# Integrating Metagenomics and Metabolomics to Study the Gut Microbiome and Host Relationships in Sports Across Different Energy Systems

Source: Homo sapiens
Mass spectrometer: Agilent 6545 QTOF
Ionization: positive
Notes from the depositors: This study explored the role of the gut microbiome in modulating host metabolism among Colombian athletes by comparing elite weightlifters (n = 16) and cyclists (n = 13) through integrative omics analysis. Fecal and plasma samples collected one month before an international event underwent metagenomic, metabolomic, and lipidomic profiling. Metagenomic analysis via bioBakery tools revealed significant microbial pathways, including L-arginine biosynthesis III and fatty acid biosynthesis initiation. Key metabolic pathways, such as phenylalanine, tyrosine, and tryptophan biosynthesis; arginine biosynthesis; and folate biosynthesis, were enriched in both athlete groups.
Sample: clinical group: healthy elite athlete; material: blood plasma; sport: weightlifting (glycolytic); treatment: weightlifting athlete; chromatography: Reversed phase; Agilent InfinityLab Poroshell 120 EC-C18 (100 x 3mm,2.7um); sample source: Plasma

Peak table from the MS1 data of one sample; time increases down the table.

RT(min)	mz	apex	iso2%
11.12	807.337	1.4e3	-
11.14	258.110	7.3e3	-
11.14	623.441	7.0e3	-
11.14	539.313	6.4e3	-
11.14	574.260	6.3e3	70
11.14	532.321	4.7e3	-
11.14	531.326	3.8e3	-
11.14	637.420	3.2e3	-
11.14	312.030	2.3e3	-
11.14	591.262	2.2e3	-
11.14	166.063	2.2e3	-
11.14	314.031	1.2e3	-
11.16	1074.657	8.2e3	-
11.16	818.964	7.8e3	-
11.16	1090.128	7.7e3	-
11.16	558.796	5.4e3	-
11.16	803.987	5.4e3	-
11.16	818.463	4.1e3	-
11.16	830.462	3.7e3	-
11.16	551.314	3.6e3	-
11.16	240.100	3.3e3	-
11.16	604.295	3.0e3	-
11.16	615.263	2.9e3	-
11.16	560.800	2.5e3	-
11.16	802.987	2.4e3	-
11.16	811.480	2.3e3	-
11.17	643.257	6.9e3	-
11.17	526.330	5.2e3	-
11.17	1087.158	5.0e3	-
11.17	815.986	4.7e3	-
11.17	571.298	2.9e3	-
11.17	598.260	2.9e3	76
11.17	889.340	2.3e3	-
11.17	570.795	2.2e3	-
11.17	814.989	2.1e3	-
11.17	601.261	2.1e3	-
11.17	832.966	2.0e3	-
11.17	603.262	1.5e3	-
11.17	842.958	1.5e3	-
11.17	612.315	1.4e3	-
11.17	570.292	1.4e3	-
11.17	602.257	1.3e3	-
11.17	622.265	1.2e3	-
11.19	586.308	4.7e3	-
11.19	609.229	3.7e3	27
11.19	633.228	3.0e3	-
11.19	507.249	2.8e3	-
11.19	687.244	2.8e3	-
11.19	628.292	2.4e3	-
11.19	642.246	1.9e3	-
11.19	711.244	1.6e3	-
11.19	923.095	1.3e3	-
11.21	804.551	4.0e3	-
11.21	658.292	3.1e3	-
11.21	677.215	2.1e3	-
11.21	630.297	2.0e3	-
11.21	786.654	1.4e3	-
11.21	133.065	1.3e3	-
11.22	70.942	1.4e3	-
11.24	78.997	3.8e3	-
11.24	496.341	3.4e3	-
11.26	242.285	4.1e3	-
11.26	105.070	1.9e3	-
11.27	315.195	7.4e3	-
11.27	133.101	3.5e3	-
11.27	468.346	2.9e3	-
11.27	337.179	1.8e3	-
11.27	189.091	1.6e3	-
11.29	228.269	1.4e3	-
11.31	313.274	7.1e3	-
11.31	454.294	6.2e3	-
11.31	478.294	2.3e3	-
11.31	158.190	1.9e3	-
11.31	339.346	1.6e3	-
11.36	542.321	4.3e3	-
11.37	580.293	3.3e3	-
11.37	564.314	2.8e3	-
11.37	399.358	2.1e3	-
11.37	586.234	2.0e3	-
11.37	540.307	2.0e3	-
11.37	558.294	1.5e3	-
11.37	296.296	1.4e3	-
11.39	1080.563	8.9e3	51
11.39	538.309	7.9e3	-
11.39	1016.672	7.7e3	-
11.39	770.463	6.5e3	-
11.39	523.299	6.1e3	-
11.39	459.249	5.4e3	-
11.39	522.798	5.1e3	-
11.39	598.266	4.2e3	-
11.39	258.110	3.8e3	-
11.39	841.342	3.5e3	-
11.39	566.307	3.4e3	-
11.39	240.100	3.2e3	-
11.39	507.324	3.0e3	-
11.39	166.063	3.0e3	-
11.39	591.262	2.4e3	-
11.39	515.313	2.3e3	-
11.39	600.261	2.1e3	-
11.39	185.091	2.1e3	-
11.39	830.497	2.0e3	-
11.39	830.551	2.0e3	-
11.39	578.254	1.8e3	-
11.39	524.800	1.8e3	-
11.39	277.217	1.7e3	-
11.39	1068.589	1.7e3	-
11.39	102.092	1.6e3	-
11.39	533.786	1.5e3	-
11.39	1090.590	1.5e3	-
11.39	1092.596	1.3e3	-
11.39	222.113	1.2e3	-
11.40	579.262	4.9e3	-
11.40	618.247	2.9e3	-
11.40	616.287	2.8e3	-
11.40	805.318	2.4e3	-
11.40	663.243	2.4e3	-
11.40	588.235	2.2e3	-
11.40	606.296	2.0e3	-
11.40	482.283	1.8e3	-
11.40	566.325	1.5e3	-
11.40	601.249	1.2e3	-
11.42	585.229	6.0e3	-
11.42	528.308	5.7e3	-
11.42	780.553	3.6e3	-
11.42	634.292	3.5e3	-
11.42	653.215	2.1e3	47
11.42	587.228	1.9e3	-
11.42	372.311	1.6e3	-
11.42	121.101	1.5e3	-
11.42	555.292	1.4e3	-
11.42	820.525	1.4e3	-
11.44	506.360	2.8e3	-
11.44	437.374	1.9e3	-
11.44	327.078	1.9e3	-
11.44	107.086	1.6e3	-
11.45	568.339	3.5e3	-
11.47	338.342	4.2e3	-
11.47	346.008	1.7e3	-
11.47	118.943	1.2e3	-
11.49	149.023	3.9e3	-
11.49	592.338	3.5e3	-
11.49	474.358	2.3e3	-
11.49	413.305	1.7e3	-
11.50	135.044	4.7e3	-
11.50	119.086	3.3e3	-
11.50	605.307	2.2e3	-
11.50	357.148	1.2e3	-
11.52	179.143	2.4e3	-
11.52	209.154	1.8e3	-
11.52	256.300	1.5e3	-
11.54	149.060	1.5e3	-
11.54	315.195	1.3e3	-
11.55	339.289	2.2e3	-
11.55	568.428	1.4e3	-
11.55	140.068	1.3e3	-
11.57	211.133	6.2e3	-
11.57	267.197	1.2e3	-
11.59	75.946	5.8e3	-
11.59	191.086	3.5e3	-
11.59	476.276	3.0e3	-
11.59	436.283	1.8e3	-
11.60	504.310	6.9e3	-
11.60	224.128	3.6e3	-
11.60	106.992	1.6e3	-
11.60	85.945	1.6e3	-
11.60	102.947	1.3e3	-
11.62	805.558	2.4e3	-
11.62	109.101	1.8e3	-
11.64	249.185	7.8e3	-
11.64	539.313	3.8e3	-
11.64	578.258	1.4e3	-
11.65	507.325	5.7e3	-
11.65	403.363	4.8e3	-
11.65	312.030	3.6e3	-
11.65	564.315	3.0e3	-
11.65	508.822	2.9e3	-
11.65	496.980	2.2e3	-
11.65	550.260	2.1e3	-
11.65	267.647	1.9e3	-
11.65	783.336	1.8e3	-
11.65	316.027	1.8e3	-
11.65	1031.126	1.6e3	-
11.65	237.993	1.5e3	-
11.67	599.441	8.5e3	-
11.67	762.980	6.3e3	-
11.67	1010.647	5.0e3	-
11.67	1091.598	4.7e3	40
11.67	580.293	4.0e3	-
11.67	314.030	3.9e3	-
11.67	570.357	3.8e3	-
11.67	166.063	3.5e3	-
11.67	567.263	3.0e3	-
11.67	897.692	2.6e3	-
11.67	1017.131	2.2e3	-
11.67	240.100	1.8e3	-
11.67	148.533	1.6e3	-
11.67	366.662	1.5e3	-
11.67	797.476	1.4e3	-
11.69	754.991	5.6e3	-
11.69	450.359	5.4e3	-
